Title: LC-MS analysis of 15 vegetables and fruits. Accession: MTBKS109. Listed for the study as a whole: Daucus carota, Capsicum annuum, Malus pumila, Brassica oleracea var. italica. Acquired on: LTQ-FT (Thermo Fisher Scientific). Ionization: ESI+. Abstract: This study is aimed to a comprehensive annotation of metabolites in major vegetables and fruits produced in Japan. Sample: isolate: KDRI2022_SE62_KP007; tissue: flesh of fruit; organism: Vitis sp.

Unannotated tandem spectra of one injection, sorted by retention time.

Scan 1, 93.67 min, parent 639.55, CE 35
	205.05;13
	371.27;34
	387.15;41
	389.28;99
	406.75;73
	491.46;15
	546.86;16
	593.38;12
	611.50;47
	621.40;100

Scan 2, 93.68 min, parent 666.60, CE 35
	225.34;32
	536.40;32
	548.43;30
	568.47;51
	569.75;31
	592.23;34
	606.26;44
	631.21;63
	648.33;100
	649.41;51

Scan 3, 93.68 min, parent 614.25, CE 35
	227.11;49
	262.98;58
	305.16;68
	363.17;58
	523.88;52
	567.65;77
	582.43;68
	595.81;77
	596.43;100
	597.14;72

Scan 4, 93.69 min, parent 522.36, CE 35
	184.06;25
	300.09;2
	438.66;2
	504.41;100

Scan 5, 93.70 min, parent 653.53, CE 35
	218.90;4
	265.42;4
	371.28;6
	383.21;4
	389.22;10
	431.26;4
	593.44;5
	604.49;4
	607.43;4
	635.52;100

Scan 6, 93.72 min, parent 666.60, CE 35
	319.04;27
	362.26;30
	570.90;21
	603.55;28
	606.37;37
	630.54;21
	631.53;34
	647.60;29
	648.61;100
	649.59;29

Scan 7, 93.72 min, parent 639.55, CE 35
	251.23;12
	371.29;14
	387.09;26
	389.26;100
	390.82;13
	406.81;47
	479.43;13
	593.45;16
	611.67;35
	621.39;89

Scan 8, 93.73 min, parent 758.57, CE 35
	274.12;95
	410.32;49
	473.32;100
	541.73;54
	584.56;64
	596.72;49
	705.20;52
	723.03;52
	734.17;71
	758.65;54

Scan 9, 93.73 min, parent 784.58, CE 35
	326.92;23
	478.71;52
	493.27;30
	535.38;26
	565.06;27
	573.05;42
	725.11;37
	739.14;33
	750.02;33
	767.44;100

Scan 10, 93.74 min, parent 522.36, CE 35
	184.03;32
	465.25;2
	476.24;3
	478.24;3
	504.43;100

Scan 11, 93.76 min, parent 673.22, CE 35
	263.29;23
	309.59;15
	365.36;16
	584.80;19
	627.65;21
	637.66;14
	643.29;15
	654.48;64
	655.27;100
	656.42;19

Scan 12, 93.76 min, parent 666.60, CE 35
	428.10;39
	527.56;29
	530.51;36
	536.38;29
	606.66;40
	612.08;30
	625.49;42
	631.00;29
	631.99;54
	648.40;100
